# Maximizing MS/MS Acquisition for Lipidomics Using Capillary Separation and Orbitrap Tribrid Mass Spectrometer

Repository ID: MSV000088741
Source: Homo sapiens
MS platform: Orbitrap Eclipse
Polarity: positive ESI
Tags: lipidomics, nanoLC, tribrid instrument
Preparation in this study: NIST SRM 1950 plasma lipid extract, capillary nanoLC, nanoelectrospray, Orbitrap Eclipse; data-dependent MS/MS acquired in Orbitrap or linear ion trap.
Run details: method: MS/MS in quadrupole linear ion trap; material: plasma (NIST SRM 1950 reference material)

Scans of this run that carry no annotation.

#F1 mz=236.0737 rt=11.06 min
major (over 15%): 56.9930,95.0500,140.9680,180.0670,219.0320
minor (up to 15%): 42.9211,58.0040,58.9910,76.9280,104.0050,133.0481,136.1130,178.9520,218.1850

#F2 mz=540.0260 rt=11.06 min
major (over 15%): 101.9640,149.0911,184.1250,215.9970,222.9600,299.1980,301.0201,302.1510,334.9290,348.8890,360.0580,390.0161,487.4720,522.3290

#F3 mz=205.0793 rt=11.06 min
major (over 15%): 163.9780,165.0450
minor (up to 15%): 54.9661,109.1021,119.0271,122.9040,124.0191,135.1121,149.0001,150.1250,159.9820,163.0750,177.9800,188.0631

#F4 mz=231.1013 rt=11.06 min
major (over 15%): 185.0850,231.0981
minor (up to 15%): 55.0660,56.9930,119.0950,121.1050,145.0810,149.0330,156.9281,158.0281,170.0990,171.1160,175.0910,213.0750

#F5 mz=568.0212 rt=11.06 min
major (over 15%): 99.0070,202.1640,324.3030,366.9111,378.6960,385.0951,411.9610,427.0410,485.2040,515.3550,526.7170,533.3481,550.2020,553.2040

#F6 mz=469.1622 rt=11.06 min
major (over 15%): 123.0680,133.0700,202.0641,312.7170,313.2961,319.0710,423.1870,439.1950,451.2820,451.9990,452.3380
minor (up to 15%): 216.0630,391.7350,422.4310

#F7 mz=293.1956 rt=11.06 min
major (over 15%): 56.9410,66.9230,81.0490,102.0210,121.1420,122.0900,123.0310,159.1031,198.0021,202.2201,215.9581,257.2681,274.1350,275.1020

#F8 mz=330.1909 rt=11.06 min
major (over 15%): 57.0580,81.0780,85.0530,91.0680,98.9570,102.0720,115.0370,123.0410,148.9670,223.0560,240.9250
minor (up to 15%): 84.1080,95.0620,202.0581

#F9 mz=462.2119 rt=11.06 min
major (over 15%): 341.0121,358.9350,429.1381
minor (up to 15%): 72.9690,91.0490,119.0970,133.0960,146.9600,149.0350,166.9720,223.0910,225.0480,343.0510,445.0770

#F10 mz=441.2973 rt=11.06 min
major (over 15%): 99.0500,123.0760,352.1100
minor (up to 15%): 102.1010,109.0831,119.0200,136.9580,140.1391,184.2160,202.1810,315.2080,381.2020,385.1591,423.3801

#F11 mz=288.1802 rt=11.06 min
major (over 15%): 56.9850,123.0780,135.1271,159.0090,202.1280,203.0450,215.0181,271.1520
minor (up to 15%): 70.9421,85.0350,99.0260,169.0091,196.8890,225.0641

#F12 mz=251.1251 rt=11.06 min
major (over 15%): 59.0111,99.0320,149.0330
minor (up to 15%): 57.0020,94.9660,109.1081,116.9760,120.0970,120.9260,133.0540,153.0190,177.0590,209.1320,233.1021

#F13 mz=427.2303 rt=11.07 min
major (over 15%): 139.1030,185.1541,203.0831
minor (up to 15%): 70.9781,81.0890,97.0740,121.0760,133.0670,149.0410,157.1221

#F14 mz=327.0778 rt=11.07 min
major (over 15%): 81.0080,84.9611,98.9641,123.1210,142.9810,221.1051,225.0000,239.1021
minor (up to 15%): 83.9720,102.1110,144.9950,202.0170,215.9930,226.9391

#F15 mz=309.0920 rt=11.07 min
major (over 15%): 56.9520,58.9411,123.1210
minor (up to 15%): 70.9671,81.0280,109.0471,111.0000,117.0901,137.0721,145.0340,202.1100,235.0820,249.0560,281.0591

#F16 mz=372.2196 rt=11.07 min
major (over 15%): 71.0471,72.9641,91.0290,91.9670,100.9531,111.0780,129.0790,130.1290,147.0360,147.8890,176.0401,285.0331,286.0670,356.0580

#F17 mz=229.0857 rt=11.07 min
major (over 15%): 54.9711,69.0250,95.0390,100.0881,107.9891,229.0851
minor (up to 15%): 83.0511,87.9751,96.0671,97.0500,109.0471,114.1251,115.0460,150.9680

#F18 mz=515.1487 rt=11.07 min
major (over 15%): 85.0730,100.0200,119.1031,120.9551,128.0440,245.1580,262.1390,321.8841,332.1871,413.1860,419.3961,421.9991,470.0070,498.1551

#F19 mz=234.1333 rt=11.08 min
major (over 15%): 44.9700,83.0460,111.0550,154.9601,173.0101,217.1750
minor (up to 15%): 42.9160,54.9230,70.9640,88.9191,98.8830,198.9521,216.0081,216.8040

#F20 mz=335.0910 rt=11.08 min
major (over 15%): 121.0281,123.1240,148.8790,241.0460
minor (up to 15%): 84.9970,102.0760,143.1210,145.0670,184.0700,202.0070,203.0421,247.1261,275.0050,317.1000

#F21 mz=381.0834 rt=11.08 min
major (over 15%): 165.0390,217.0480,362.9950
minor (up to 15%): 80.9920,84.0881,123.1591,184.1570,189.0490,201.9931,203.0340,213.0590,223.0501,232.8401,307.1410

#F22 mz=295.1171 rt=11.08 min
major (over 15%): 73.0461,91.0220,225.0141,227.0390
minor (up to 15%): 56.9600,81.0051,85.0070,95.1090,123.1170,137.0730,193.1300,221.0811,222.1050,277.1300

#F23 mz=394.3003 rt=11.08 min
major (over 15%): 57.0170,81.0610,82.9621,84.0570,85.0350,102.1291,183.9740,228.0761,265.0851,285.3130,337.0051,337.8830,338.1870,376.0460

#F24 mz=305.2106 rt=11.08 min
major (over 15%): 81.0000,95.1110,109.1001,112.1231,113.0320,121.0680,123.0950,164.0340,189.0800,259.1051,287.1900
minor (up to 15%): 69.1031,84.0220,161.1940

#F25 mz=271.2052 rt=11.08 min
major (over 15%): 56.9740,80.9830,95.0060,109.0691,123.1400,142.1390,159.0650,169.0640,171.0351,196.8751,197.2460,215.0841,225.2200,253.1220

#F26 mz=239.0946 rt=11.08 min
major (over 15%): 56.9311,72.9371,91.0520,91.8820,95.1080,105.0490,110.9370,124.0180,130.1431,148.9150,158.0120,166.1391,211.9930,222.0160

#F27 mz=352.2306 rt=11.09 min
major (over 15%): 81.0580,99.0070,123.1421,202.0511,211.9091
minor (up to 15%): 58.9250,100.9850,128.9881,171.0600,173.0290,216.1510,258.2701,285.0510,317.1021

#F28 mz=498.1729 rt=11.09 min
major (over 15%): 123.0981,453.2360
minor (up to 15%): 81.0450,102.0391,202.1780,216.1620,284.8140,285.2740,423.1170,439.2331,450.5400,452.1270,452.5100,481.2600

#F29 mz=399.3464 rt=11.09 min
major (over 15%): 55.0190,56.9690,58.0111,71.0660,88.0741,101.1060,110.9040,143.0561,146.9681,161.0850,199.0701,202.0350,267.2461,277.0041

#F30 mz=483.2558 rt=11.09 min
major (over 15%): 80.9410,84.0311,123.0950,136.9720,184.1750,202.1941,216.0700,284.2211,284.7180,391.6950,412.2461,437.2050,450.5370,465.2421

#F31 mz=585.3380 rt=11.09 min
major (over 15%): 102.0940,123.1190,184.1300,202.0970,216.1221,284.1640,297.9911,324.3021,371.1771,385.1031,467.6770,485.2740,525.2720,528.2971

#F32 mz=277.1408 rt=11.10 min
major (over 15%): 57.0121,133.0701,157.0420,159.0721,165.0020,171.1100,174.9590,202.8970,217.1141,221.1370,235.1331,259.0660
minor (up to 15%): 161.0260,231.1320

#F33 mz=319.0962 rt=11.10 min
major (over 15%): 99.0741,121.0390,224.9190,319.0930
minor (up to 15%): 54.9340,81.0090,82.9380,85.0080,123.0461,143.0870,149.0191,159.0011,273.0870,301.0150

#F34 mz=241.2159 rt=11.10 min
major (over 15%): 54.9910,57.0171,68.9861,71.0230,81.0281,83.0980,97.0680,104.9950,109.0370,121.0390,125.1120,185.1821,199.1150,223.0621

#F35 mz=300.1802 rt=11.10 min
major (over 15%): 56.9991,80.9700,86.0630,102.0480,115.1391,123.1251,143.1470,202.1740,216.1100,282.1100
minor (up to 15%): 57.9390,159.0020,193.0421,250.0800

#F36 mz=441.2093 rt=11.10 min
major (over 15%): 98.9881,123.0850,352.1700
minor (up to 15%): 102.0911,133.0960,148.9660,152.9791,181.0380,184.0390,239.0081,315.2010,346.1740,367.0320,423.3181

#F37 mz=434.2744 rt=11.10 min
major (over 15%): 70.9860,85.0720,98.9811,119.0270,133.1170,135.0120,184.1180,227.1450,284.8370,291.1631,335.2640,399.1890,406.3180,416.1850

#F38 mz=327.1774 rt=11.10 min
major (over 15%): 98.9820,152.9940,233.0160
minor (up to 15%): 66.9650,84.9420,95.0600,121.0601,123.0880,174.9610,215.0810,228.0540,229.0661,251.0331,309.2040

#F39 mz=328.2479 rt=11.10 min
major (over 15%): 84.9921,98.9400,123.0390,202.1320,221.0170,225.0060,238.9601
minor (up to 15%): 56.9850,73.0080,81.0591,84.0660,96.9300,142.9610,216.2270

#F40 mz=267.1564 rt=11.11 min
major (over 15%): 55.0790,57.0000,80.9620,83.0480,85.0030,95.0910,99.0090,109.0110,121.1130,123.1270,132.9921,207.0760,244.0650,249.1430

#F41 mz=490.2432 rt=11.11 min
major (over 15%): 98.9250,119.0760,120.0500,133.0130,267.0031,420.0310,473.4330,490.2470
minor (up to 15%): 109.8630,117.0350,135.1201,384.6870,413.1711,455.4290

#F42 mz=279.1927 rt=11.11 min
major (over 15%): 148.9451
minor (up to 15%): 56.9790,87.0460,133.1190,218.9250

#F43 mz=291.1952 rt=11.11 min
major (over 15%): 56.9450,105.0640,121.0460,197.1260,291.1970
minor (up to 15%): 99.1000,109.1370,123.1370,175.0370,212.9191,217.0550,235.0601,255.1510,273.1720

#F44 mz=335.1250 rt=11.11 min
major (over 15%): 120.9830,149.0350,203.0100,241.0681
minor (up to 15%): 68.9470,81.0201,85.1000,145.0511,170.8981,184.1340,202.0540,261.2490,277.1680,316.9740

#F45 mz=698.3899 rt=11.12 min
major (over 15%): 102.0770,149.0070,167.0320,221.0610,224.9951,239.0390,295.1111,299.1591,369.1270,498.3160
minor (up to 15%): 227.0651,281.0780,313.1590,598.2730

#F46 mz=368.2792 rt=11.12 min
major (over 15%): 59.0411,59.9841,84.9850,101.0130,202.9260,204.0660
minor (up to 15%): 56.9580,87.0220,123.0831,157.1170,189.0490,308.1310,327.0880,349.9991

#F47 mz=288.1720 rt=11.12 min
major (over 15%): 56.9901,99.0770,123.0780,158.9850,203.0661,214.9651,271.1520
minor (up to 15%): 81.0161,84.9670,86.0400,109.1470,169.1470,196.9930,202.0410

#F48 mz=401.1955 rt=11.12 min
major (over 15%): 105.1090,119.0540,123.0430
minor (up to 15%): 81.0690,85.0310,121.0070,161.0361,179.0241,197.1001,225.2140,323.0601,341.0091,345.1440,383.1590

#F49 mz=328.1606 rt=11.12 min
major (over 15%): 56.9751,85.0061,98.9600,123.1510,221.0780,224.9821,239.0421,328.1641
minor (up to 15%): 81.0960,90.9270,102.0421,196.0930,202.1431,233.0461

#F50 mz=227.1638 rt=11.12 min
major (over 15%): 54.9571,72.9671,83.0640
minor (up to 15%): 56.9680,69.0030,81.0291,85.0650,95.0741,97.1140,107.1110,109.0930,121.0941,135.1261,209.0740

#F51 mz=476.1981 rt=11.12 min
major (over 15%): 84.0860,123.1430,202.0950,223.1030,228.1560,284.2180,285.2970,301.0590,335.0891,372.1730,384.8981,385.2580,412.4350,412.8250

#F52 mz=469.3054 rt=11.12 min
major (over 15%): 132.9870,184.1610,202.0750,216.1340,285.1230,312.6730,319.1041,347.0340,391.8660,423.2250,451.2330,452.0890,452.4131
minor (up to 15%): 313.1170

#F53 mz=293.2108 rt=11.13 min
major (over 15%): 95.0330,101.1060,102.0191,123.0390,148.9830,202.0030,233.0491,275.2070
minor (up to 15%): 81.0490,83.0711,133.1590,143.0820,145.0980,257.0310

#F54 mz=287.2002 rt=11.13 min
major (over 15%): 68.9400,99.0240,111.1310,135.1021,136.0630,200.9131,201.9720,269.2150
minor (up to 15%): 81.0721,97.0100,163.0440,213.0150,227.1210,241.1260

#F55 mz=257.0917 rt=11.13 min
major (over 15%): 54.9560,56.9430,68.9700,70.9781,81.1010,84.9901,95.1080,108.1120,121.0810,123.0450,136.0100,159.0791,183.1350,211.0670

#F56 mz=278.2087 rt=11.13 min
major (over 15%): 57.0670,59.9980,122.9971,132.0410,164.9930,171.1931,180.1550,201.1420,202.0050,206.0931,217.9150,222.1400,236.0980,260.3161

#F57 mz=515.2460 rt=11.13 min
major (over 15%): 88.0170,100.0830,119.0230,120.9690,123.0321,137.1770,197.0930,237.1390,325.1650,385.2471,400.9980,420.9290,455.1940,469.0911

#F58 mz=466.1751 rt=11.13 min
major (over 15%): 337.0720,393.0880
minor (up to 15%): 449.1230

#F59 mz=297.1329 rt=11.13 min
major (over 15%): 133.0121,134.0170
minor (up to 15%): 54.9331,56.9970,69.0041,80.9860,83.0080,99.0650,110.9301,123.0960,164.9820,166.0370,227.9840,280.1731

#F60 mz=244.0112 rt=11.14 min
major (over 15%): 54.9621,72.9370,83.0100,159.9641,226.1470
minor (up to 15%): 56.9610,69.0580,81.0850,84.9321,102.0471,111.9850,157.8970,180.1940,215.8350

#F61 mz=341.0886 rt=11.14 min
major (over 15%): 72.9901,91.0500,99.1080,133.0650,177.1250,324.9700
minor (up to 15%): 56.9370,71.0210,81.0180,85.0101,123.0750,164.9860,269.1870,323.1820

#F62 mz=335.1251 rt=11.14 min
major (over 15%): 57.0280,84.9560,121.0730,122.0560,148.9811,149.9470,151.0451,161.0081,209.0240,235.0351,241.1811,242.0260,262.8191,318.1591

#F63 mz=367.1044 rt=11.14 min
major (over 15%): 203.0921
minor (up to 15%): 56.9551,58.9410,81.0470,123.0100,145.0500,164.9561,202.0280,225.9850,243.9500,244.2600,307.1700,326.0261,349.2000

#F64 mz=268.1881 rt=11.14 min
major (over 15%): 58.9790,73.1000,80.9350,88.9900,95.0471,120.9970,124.1670,133.0140,177.0700,195.0780,197.0201,226.0060,249.8190,250.2140

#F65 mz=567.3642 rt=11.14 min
major (over 15%): 485.3420,567.3580
minor (up to 15%): 84.0190,102.1091,123.1190,166.1501,202.0271,284.2270,284.8841,325.8970,335.0611,366.9731,526.3290,549.2961

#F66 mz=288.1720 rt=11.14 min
major (over 15%): 54.9950,84.9970,94.9610,97.0660,98.9660,109.0420,121.0000,148.0830,158.9711,215.0710,229.1190,243.2441,253.1020,271.2010

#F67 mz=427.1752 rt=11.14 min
major (over 15%): 71.0610,139.0961,185.0970,203.1360
minor (up to 15%): 56.9761,81.0870,97.1150,121.0810,133.0910,149.0780,157.0540,167.1050

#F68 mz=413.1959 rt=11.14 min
major (over 15%): 110.9430,119.1110,123.1400,128.9941,133.0220,135.0870,202.0771,301.1030
minor (up to 15%): 56.9520,71.0460,115.1190,142.9010,267.1110,279.0240

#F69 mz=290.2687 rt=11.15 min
major (over 15%): 57.9740,81.0861,85.0231,88.0521,99.1060,102.0440,120.9621,123.1471,144.9150,168.0681,201.9931,234.1481,242.2861,272.1360

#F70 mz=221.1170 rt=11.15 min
major (over 15%): 73.0100,73.9690,90.9830,91.9871,203.9491
minor (up to 15%): 57.0150,87.0350,162.0361,165.1591,166.0820,176.1420,180.1760,194.0770,208.1461

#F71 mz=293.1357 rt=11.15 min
major (over 15%): 56.9460,95.0210,101.0640,102.0601,123.0460,149.0320,202.0820
minor (up to 15%): 58.9891,80.9581,143.0411,144.9270,233.2380,237.0510,275.0930

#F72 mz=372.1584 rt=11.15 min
major (over 15%): 71.0300,73.0000,90.9521,101.0721,102.0610,111.0160,128.9310,129.9971,146.9370,148.0460,176.0370,285.0510,286.0120,356.0910

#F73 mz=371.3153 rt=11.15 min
major (over 15%): 72.9700,75.0981,91.0640,101.0401,111.0280,123.0171,129.0330,149.0610,285.0670,285.8990,287.1460,301.1160,355.1910,357.1910

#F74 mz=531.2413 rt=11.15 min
major (over 15%): 102.1350,121.0641,123.0641,137.0350,178.9610,192.9291,202.0470,224.8501,239.2760,255.1040,271.1940,356.0340,378.9081,503.0810

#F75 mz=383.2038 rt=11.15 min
major (over 15%): 164.9231,365.1840,383.2000
minor (up to 15%): 56.9330,109.0010,121.0790,193.2140,203.1370,213.0840,219.0871,277.0791,294.9360,322.9830,327.0871

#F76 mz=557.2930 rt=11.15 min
major (over 15%): 66.9660,97.0120,122.9850,180.9551,222.9311,237.1961,248.0740,270.2420,343.1720,357.1580,369.3980,385.2231,427.2301,538.9941

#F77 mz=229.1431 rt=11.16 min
major (over 15%): 55.0251,68.9921,95.1160,100.0900,107.9950
minor (up to 15%): 56.9530,83.1111,96.0750,97.1061,109.1151,114.0751,115.0870,151.0141,176.1461

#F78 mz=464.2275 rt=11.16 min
major (over 15%): 119.0510,133.0830,151.0350,358.9310,359.8540,360.9741,431.0830
minor (up to 15%): 72.9781,90.9940,123.1290,135.0921,149.0480,201.9750,343.0391

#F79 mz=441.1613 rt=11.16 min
major (over 15%): 99.0421,352.2340
minor (up to 15%): 102.1301,109.0120,119.1201,121.0890,123.0150,133.0081,137.1530,140.1280,143.0660,184.1121,284.0310,423.2751

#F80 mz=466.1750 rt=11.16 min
major (over 15%): 393.1740,394.1211,450.2100
minor (up to 15%): 123.1500,236.9641,251.1101,268.9731,329.0280,337.0050,338.0090,411.1121,414.2770,428.7090,449.1551

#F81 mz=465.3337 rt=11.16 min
major (over 15%): 119.0870,120.0740,132.9900,150.0601,151.0711,166.9310,202.1661,251.0111,360.0161,361.0350,361.9320,405.2191,432.0811,447.1581

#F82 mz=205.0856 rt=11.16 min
major (over 15%): 164.0220,165.0211
minor (up to 15%): 93.1080,97.0721,100.0061,135.1471,148.9660,150.0500,160.1230,160.9830,166.0260,178.0320,188.1091,190.9910

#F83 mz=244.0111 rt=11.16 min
major (over 15%): 54.9960,69.0851,82.9871,115.1090,162.0560
minor (up to 15%): 84.0250,99.0530,101.0270,110.9790,111.9801,131.8301,146.9910,159.8350,228.2761

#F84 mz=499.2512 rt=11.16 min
major (over 15%): 123.0890,202.0730,216.1021,285.1310,424.1880,452.1970,453.1830
minor (up to 15%): 102.0450,284.0540,298.1210,335.2890,392.1810,450.5510,478.8690

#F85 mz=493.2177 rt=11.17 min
major (over 15%): 68.9550,102.1301,111.0750,119.0220,120.0611,135.0800,147.0480,184.0591,202.0511,284.2720,285.0591,334.8600,378.9690,412.6861

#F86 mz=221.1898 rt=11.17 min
major (over 15%): 73.0061,91.0660,95.0230,165.0571,179.1160
minor (up to 15%): 56.9750,105.0470,132.9801,137.0470,151.0870,161.1180,175.0820,193.0590,203.1010

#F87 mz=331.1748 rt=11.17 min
major (over 15%): 98.9871,108.0580,229.0361,271.0010,313.0800,331.1740
minor (up to 15%): 90.9470,109.0370,123.0760,148.9520,165.0770,176.9361,285.1180,295.1440

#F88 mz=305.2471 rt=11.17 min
major (over 15%): 69.0190,98.9911,111.0810,113.1080
minor (up to 15%): 57.0010,81.0570,82.9010,100.0210,100.9700,109.0661,182.0410,201.9430,212.2520,215.1610

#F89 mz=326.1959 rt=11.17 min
major (over 15%): 56.9320,59.0181,71.0260,81.0601,82.9560,84.9620,88.0300,89.0930,117.0891,121.0970,183.0720,194.0030,202.1510,245.0681

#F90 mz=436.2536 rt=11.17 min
major (over 15%): 97.1300,98.9420,102.0350,123.1320,184.1421,202.1871,209.9420,239.1401,334.6580,373.1091,376.2030,392.0391,393.9790,418.1030

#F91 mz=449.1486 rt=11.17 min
major (over 15%): 337.0960,393.1560
minor (up to 15%): 56.9661,83.0460,119.1040,133.1001,133.9940
